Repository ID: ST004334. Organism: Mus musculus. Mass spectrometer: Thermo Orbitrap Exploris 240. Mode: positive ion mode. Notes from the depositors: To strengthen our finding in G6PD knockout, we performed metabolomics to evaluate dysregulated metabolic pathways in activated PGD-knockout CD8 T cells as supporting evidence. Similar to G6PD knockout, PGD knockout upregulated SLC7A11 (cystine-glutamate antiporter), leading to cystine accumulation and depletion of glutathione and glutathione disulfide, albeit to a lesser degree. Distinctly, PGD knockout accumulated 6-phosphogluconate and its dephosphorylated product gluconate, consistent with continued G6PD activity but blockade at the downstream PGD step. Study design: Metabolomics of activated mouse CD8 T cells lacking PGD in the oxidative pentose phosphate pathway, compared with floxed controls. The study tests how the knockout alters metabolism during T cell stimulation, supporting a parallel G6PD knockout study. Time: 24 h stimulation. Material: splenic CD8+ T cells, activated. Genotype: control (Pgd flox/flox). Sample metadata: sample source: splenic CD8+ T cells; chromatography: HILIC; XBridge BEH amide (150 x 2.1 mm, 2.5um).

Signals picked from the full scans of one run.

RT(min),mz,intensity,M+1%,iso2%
3.99,784.584,1.7e7,43,-
3.99,836.617,5.2e6,53,-
3.99,838.632,2.4e6,48,15
3.99,780.555,2.1e6,47,-
3.99,768.590,1.8e6,50,16
3.99,796.586,1.2e6,48,-
3.99,754.540,1.0e6,44,-
4.01,786.600,1.3e7,43,19
4.01,123.055,2.3e6,-,-
4.01,756.556,2.3e6,44,12
4.01,772.587,1.1e6,47,-
4.01,744.556,7.8e5,52,-
4.03,760.585,3.1e7,45,16
4.03,758.570,1.7e7,47,-
4.03,746.571,2.8e6,48,13
4.03,730.540,2.4e6,44,-
4.04,732.555,1.8e7,44,-
4.04,718.540,9.5e5,44,-
4.06,734.568,9.1e6,35,17
4.06,704.524,2.3e6,43,-
4.06,746.606,1.4e6,45,17
4.06,720.555,1.2e6,41,15
4.08,706.538,9.5e6,40,20
4.09,123.055,2.4e7,7,-
4.11,367.180,2.6e6,16,2
4.13,678.507,1.4e6,40,21
4.13,354.185,7.6e5,18,5
4.16,176.074,2.8e6,6,4
4.16,904.591,1.2e6,51,21
4.18,123.055,2.3e7,-,-
4.18,281.096,8.7e5,14,4
4.18,902.576,8.3e5,54,-
4.21,194.081,1.0e6,9,-
4.27,200.237,2.5e7,14,1
4.27,195.123,6.5e6,8,1
4.27,170.081,1.9e6,-,-
4.27,151.097,1.6e6,5,-
4.32,239.149,3.6e6,-,-
4.32,270.316,3.0e6,18,2
4.32,256.175,8.9e5,10,-
4.39,300.202,1.5e6,11,1
4.47,298.097,2.1e6,23,8
4.47,344.228,1.0e6,14,1
4.49,170.081,3.2e6,-,-
4.53,157.133,2.8e6,7,-
4.53,139.123,2.3e6,9,-
4.55,122.096,1.6e6,-,-
4.59,202.180,4.5e6,-,-
4.64,139.123,2.3e6,-,-
4.68,176.074,9.3e5,-,-
4.82,202.180,6.7e6,12,-
5.17,122.096,1.9e6,-,-
5.30,150.128,8.6e5,-,-
5.32,239.149,1.8e6,-,-
5.39,139.123,1.3e6,-,-
5.44,122.096,2.0e6,-,-
5.48,122.096,1.9e6,-,-
5.53,171.149,3.6e6,10,-
5.66,170.081,5.3e6,9,-
5.66,164.143,8.7e5,-,-
5.72,139.123,2.4e6,-,-
5.79,195.123,1.8e6,-,-
5.85,239.149,1.6e6,-,-
5.85,150.128,8.4e5,-,-
5.87,167.093,9.0e5,-,-
5.96,167.093,1.0e6,-,-
5.98,157.134,1.1e6,-,-
6.02,164.143,8.8e5,-,-
6.04,150.128,8.5e5,-,-
6.06,195.123,2.0e6,-,-
6.08,167.093,1.2e6,-,-
6.13,122.096,2.2e6,-,-
6.13,150.128,8.7e5,-,-
6.15,139.123,1.2e6,-,-
6.19,195.123,2.0e6,-,-
6.27,167.093,1.4e6,7,-
6.29,139.123,1.4e6,-,-
6.29,164.143,8.9e5,-,-
6.37,157.134,1.2e6,-,-
6.39,179.040,8.2e5,-,-
6.41,122.096,2.3e6,-,-
6.45,139.123,2.7e6,-,-
6.49,170.081,1.6e6,-,-
6.49,164.143,8.9e5,-,-
6.49,150.128,8.8e5,-,-
6.52,195.123,2.0e6,-,-
6.52,239.149,1.4e6,-,-
6.56,179.041,9.9e5,-,-
6.58,122.096,2.4e6,-,-
6.64,150.128,8.5e5,-,-
6.70,239.149,1.5e6,-,-
6.70,130.159,9.6e5,-,-
6.74,195.123,2.2e6,-,-
6.74,179.041,1.3e6,-,-
6.85,524.371,7.3e6,29,5
6.85,195.123,5.5e6,10,-
6.85,179.041,2.9e6,-,-
6.85,194.081,1.7e6,9,-
6.85,643.226,1.4e6,33,6
6.85,181.038,9.3e5,-,-
